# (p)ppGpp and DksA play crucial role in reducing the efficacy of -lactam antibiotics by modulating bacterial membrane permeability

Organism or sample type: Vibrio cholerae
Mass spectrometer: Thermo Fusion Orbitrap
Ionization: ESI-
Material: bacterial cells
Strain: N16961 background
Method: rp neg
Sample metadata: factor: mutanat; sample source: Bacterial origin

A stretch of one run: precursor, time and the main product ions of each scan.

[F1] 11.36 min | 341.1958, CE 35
341.1968 100
236.9958 10
216.9894 16
200.0307 2
199.0232 8
185.0166 8
185.0078 41
184.0147 13
183.0115 11
160.0970 2
154.9964 2
141.0286 2
123.9269 2
53.0208 2

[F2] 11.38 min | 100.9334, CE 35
91.7718 100
85.0627 83
79.1050 79
54.8066 93

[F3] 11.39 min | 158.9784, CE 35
130.9834 65
121.9164 6
114.1483 7
108.9060 6
102.9885 100
90.0286 6
87.9690 6
85.9542 6
85.0329 8
68.9955 31
66.9401 7
55.0718 6

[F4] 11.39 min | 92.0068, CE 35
79.4832 70
76.6911 80
63.0481 69
56.9196 88
56.6993 75
56.0898 72
55.0737 100

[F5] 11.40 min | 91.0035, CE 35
86.4015 100
85.7574 85
79.3411 93
79.2050 97
72.4930 88

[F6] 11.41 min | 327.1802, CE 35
327.1807 100
242.9862 16
186.0242 3
186.0153 8
185.0166 7
185.0078 41
184.0150 10
183.0120 12
97.8826 2
59.9648 2
59.9410 2
59.0088 2
57.0579 2

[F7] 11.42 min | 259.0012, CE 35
250.8448 11
205.9453 10
198.9823 12
195.0057 13
174.9985 73
157.8228 13
154.9922 100
120.9776 10
86.0313 10
66.9391 10
63.0888 11

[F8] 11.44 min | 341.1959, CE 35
341.1980 100
241.0706 1
236.9958 3
227.0550 2
216.9895 5
199.0235 2
198.0310 1
186.0155 2
185.0168 8
185.0077 50
184.0153 16
183.0119 14
171.9998 2
119.0498 2

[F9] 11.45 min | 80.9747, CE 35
76.7291 71
71.1091 64
52.9572 85
52.8968 100
52.8268 67
52.2937 66

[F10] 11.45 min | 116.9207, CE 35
100.9254 7
99.9255 100
73.0291 6
55.9797 2

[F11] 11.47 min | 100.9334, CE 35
57.4253 94
51.7626 100
50.8850 87

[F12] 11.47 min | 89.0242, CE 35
89.0241 100
76.6780 13
67.3950 16
52.6070 13
52.0384 14

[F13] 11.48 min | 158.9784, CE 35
130.9833 67
112.9853 8
102.9884 100
86.9933 14
68.9953 23
53.8960 6

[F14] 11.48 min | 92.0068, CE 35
52.1434 100
50.6664 96

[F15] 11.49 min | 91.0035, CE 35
71.2235 90
69.5110 96
69.1775 92
64.8544 100
56.8047 78
55.2152 100

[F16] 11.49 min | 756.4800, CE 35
756.4783 2
689.4955 2
688.4916 42
452.2791 2
255.2328 37
254.2201 2
253.2171 100
140.0114 4
78.9587 3

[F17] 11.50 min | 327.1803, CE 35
327.1809 100
296.2840 3
242.9860 16
214.1228 2
186.0155 7
185.0167 8
185.0078 46
184.0151 10
183.0120 9
100.0190 3
98.8898 2
65.0255 2
55.0622 2

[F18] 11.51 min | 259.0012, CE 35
244.0156 14
236.7747 14
225.2125 13
198.9821 13
190.9332 12
174.9985 46
154.9923 100
124.8331 13
108.1277 12

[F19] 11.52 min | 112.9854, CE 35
68.9955 100

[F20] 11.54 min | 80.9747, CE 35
72.0711 76
68.6049 80
65.5438 100
64.9344 79

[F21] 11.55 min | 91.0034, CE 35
79.6241 79
72.5583 87
71.4277 91
63.4834 98
63.3297 80
62.6436 85
62.0975 100
60.5152 89

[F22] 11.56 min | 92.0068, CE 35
81.8151 90
81.6276 87
78.5065 100
58.6073 79

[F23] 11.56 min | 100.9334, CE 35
98.4650 99
97.9213 96
89.5582 100
77.8819 78
76.7862 80
75.9550 82
71.3535 95
61.6614 76

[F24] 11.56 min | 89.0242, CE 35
89.0241 100
86.1715 16
77.0563 18
70.5600 14
70.4591 15
68.7424 14
67.1480 18
64.8080 15
60.8819 19
60.0053 19

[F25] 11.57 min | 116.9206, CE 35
100.9254 7
99.9255 100
73.0291 3

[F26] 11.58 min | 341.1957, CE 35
341.1970 100
236.9953 1
216.9890 3
200.0311 1
186.0162 3
185.0166 6
185.0078 39
184.0152 13
183.0119 10

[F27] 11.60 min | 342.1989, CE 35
342.1978 100
301.8949 2
263.9900 2
218.9834 2
186.0104 15
185.0162 6
185.0078 30
184.0142 4
183.0104 2
72.9247 2
52.9915 2

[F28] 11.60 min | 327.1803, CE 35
327.1806 100
242.9861 30
231.8128 4
195.9786 4
186.0153 8
185.0166 8
185.0077 48
184.0149 15
183.0117 13
150.0126 4
150.0051 6
149.9900 5
149.9822 5
106.1054 4

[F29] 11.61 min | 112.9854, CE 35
112.9852 2
68.9955 100

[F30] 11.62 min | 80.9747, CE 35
67.3949 93
65.4511 100

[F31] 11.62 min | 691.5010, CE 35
691.5074 42
645.4499 14
617.2280 3
454.2869 4
453.2791 3
391.2256 5
283.2639 2
258.2415 7
257.2393 19
256.2375 43
255.2329 55
255.2218 29
254.2206 97
253.2171 100
228.2048 4
227.2015 22
225.1858 18
198.0417 3
196.0378 2
152.9955 14
140.0113 9
78.9588 13

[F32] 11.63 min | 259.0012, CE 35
174.9984 45
154.9922 100
148.0813 12
146.9384 15
119.1311 12
100.0811 9

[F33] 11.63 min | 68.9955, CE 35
56.0220 100
51.7698 95

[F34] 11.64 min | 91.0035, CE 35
77.5733 100
71.9631 85

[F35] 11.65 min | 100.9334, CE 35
97.3686 98
94.0031 99
67.8624 98
67.2677 89
64.8438 98
63.7520 94
61.8085 93
56.6279 100
53.8951 86
52.5405 90
51.5329 89

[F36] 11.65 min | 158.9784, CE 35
148.8176 5
130.9833 62
115.8928 4
112.9852 5
102.9884 100
86.9935 9
84.1061 4
68.9953 17
52.9046 4

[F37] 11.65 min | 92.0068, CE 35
80.1372 99
74.0254 93
70.6754 92
54.1973 100

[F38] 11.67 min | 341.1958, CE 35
341.1970 100
257.0017 1
236.9957 2
216.9892 4
199.0230 1
186.0157 12
185.0165 4
185.0078 31
184.0144 8
183.0118 8

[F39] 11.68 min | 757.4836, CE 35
757.4832 3
689.4952 60
688.4915 9
453.2826 3
256.2360 19
255.2329 36
254.2205 53
253.2171 100
196.0374 3
140.0114 3
78.9587 2

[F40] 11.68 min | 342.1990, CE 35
342.1979 100
287.3472 2
207.9103 2
187.0181 4
186.0105 8
185.0164 4
185.0078 23
184.0145 4
183.0116 2
164.1620 2
63.0345 2
55.0641 2
54.0756 2

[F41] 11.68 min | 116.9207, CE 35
100.9254 6
99.9254 100
73.0290 5

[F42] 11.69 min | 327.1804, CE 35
327.1806 100
242.9858 26
221.0481 3
220.2450 4
186.0154 8
185.0164 9
185.0077 51
184.0147 14
183.0114 10
141.9999 3
92.9952 4
61.9880 4
50.0785 3

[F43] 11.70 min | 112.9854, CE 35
68.9955 100

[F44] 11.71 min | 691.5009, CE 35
691.5106 33
645.4503 8
454.2831 4
409.2342 3
391.2254 6
283.2638 2
258.2419 3
257.2391 22
256.2377 34
256.2249 9
255.2329 51
255.2218 31
254.2205 100
253.2170 99
228.2048 4
227.2013 20
225.1859 30
196.0383 2
152.9956 16
140.0112 6
88.9299 2
78.9588 10

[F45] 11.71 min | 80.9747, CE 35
75.0110 91
62.7229 100
52.1923 80

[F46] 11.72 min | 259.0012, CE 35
247.8388 14
181.0035 13
175.1892 12
174.9987 67
154.9924 100
102.9483 25

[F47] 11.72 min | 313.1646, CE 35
313.1649 100
186.0152 7
185.0163 12
185.0078 57
184.0155 14
183.0121 9
149.9851 7
149.9775 5
119.0495 5
107.8435 5
100.9518 4

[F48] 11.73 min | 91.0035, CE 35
89.4034 100
76.8163 83
67.5794 93
63.3096 90
57.9408 91
57.5404 86

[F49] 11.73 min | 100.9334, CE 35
98.2229 95
95.8350 97
93.0050 95
74.7737 97
69.6755 100
68.6193 99
52.6101 100

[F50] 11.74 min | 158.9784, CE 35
133.8558 3
130.9833 70
117.0040 4
112.9851 5
102.9884 100
86.9933 8
80.0430 4
70.9984 5
69.0208 4
68.9954 18
67.0828 3
64.8960 3
57.0079 3

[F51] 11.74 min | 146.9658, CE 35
61.9881 100

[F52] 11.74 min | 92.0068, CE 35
63.5087 100
60.6348 86
58.5228 96
53.7217 85
51.4248 79

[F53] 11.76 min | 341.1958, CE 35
341.1970 100
257.0006 2
247.2547 1
236.9958 7
216.9889 11
186.0242 3
186.0154 13
185.0164 5
185.0079 27
184.0144 9
183.0120 8
179.7900 1
172.9086 1
158.9779 1
109.0561 1

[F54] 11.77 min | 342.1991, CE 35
342.1979 100
307.9201 7
247.9073 6
241.2009 7
231.9423 8
186.0147 10
185.0075 26
174.0778 7
174.0150 6
137.8372 6

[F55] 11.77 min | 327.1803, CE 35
327.1807 100
252.8270 4
251.8712 5
242.9856 29
191.9461 20
190.1387 4
186.0154 7
185.0164 8
185.0078 44
184.0148 7
183.0119 9
174.9557 11
146.9606 7
145.8092 4
87.0083 14
84.0465 4
61.9880 20
52.9103 4

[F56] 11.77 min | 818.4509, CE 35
818.4495 100
731.5413 3
604.4294 3
571.6578 4
536.2309 29
534.2156 17
385.1901 8
383.1748 23
375.1617 17
373.1461 9
355.1809 4
353.1636 6
297.9995 16
279.9896 6
255.2329 38
254.2210 4
253.2171 75
223.9636 8
196.0378 23
164.9270 20
140.0114 7
78.9589 14

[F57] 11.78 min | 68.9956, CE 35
68.9955 87
66.2496 93
64.9749 88
63.8017 100
62.7478 94
62.3294 89
62.1196 99
60.4055 83
58.1180 87

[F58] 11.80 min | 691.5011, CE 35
691.5101 37
645.4509 15
467.5297 3
454.2828 3
436.7886 3
391.2258 8
336.9082 3
258.2423 4
257.2395 15
256.2373 36
255.2352 63
255.2214 22
254.2206 85
253.2171 100
248.2473 3
228.2049 6
227.2012 26
225.1858 40
171.0058 3
152.9957 16
140.0113 6
78.9588 14

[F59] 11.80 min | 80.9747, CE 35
77.4919 94
63.9792 100
62.5173 94
53.4207 88
52.0469 94
51.2637 88

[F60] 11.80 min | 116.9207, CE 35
100.9255 6
99.9255 100
73.0291 2

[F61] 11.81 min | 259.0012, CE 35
191.9459 17
174.9982 46
174.9560 16
160.9354 8
154.9922 100
150.0130 16
150.0058 10
149.9986 17
149.9773 11
146.9605 15
146.9384 10
141.8230 9
102.9484 19
102.9105 13
61.9881 44

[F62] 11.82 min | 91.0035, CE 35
83.5201 81
78.6119 97
74.7771 94
74.3685 100
66.5286 94
62.2445 100
52.2790 82
52.2759 95
51.1430 80

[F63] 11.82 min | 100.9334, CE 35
89.1889 98
87.3568 100
86.4396 94
83.7801 92
80.3694 83
62.4058 91
59.8247 88
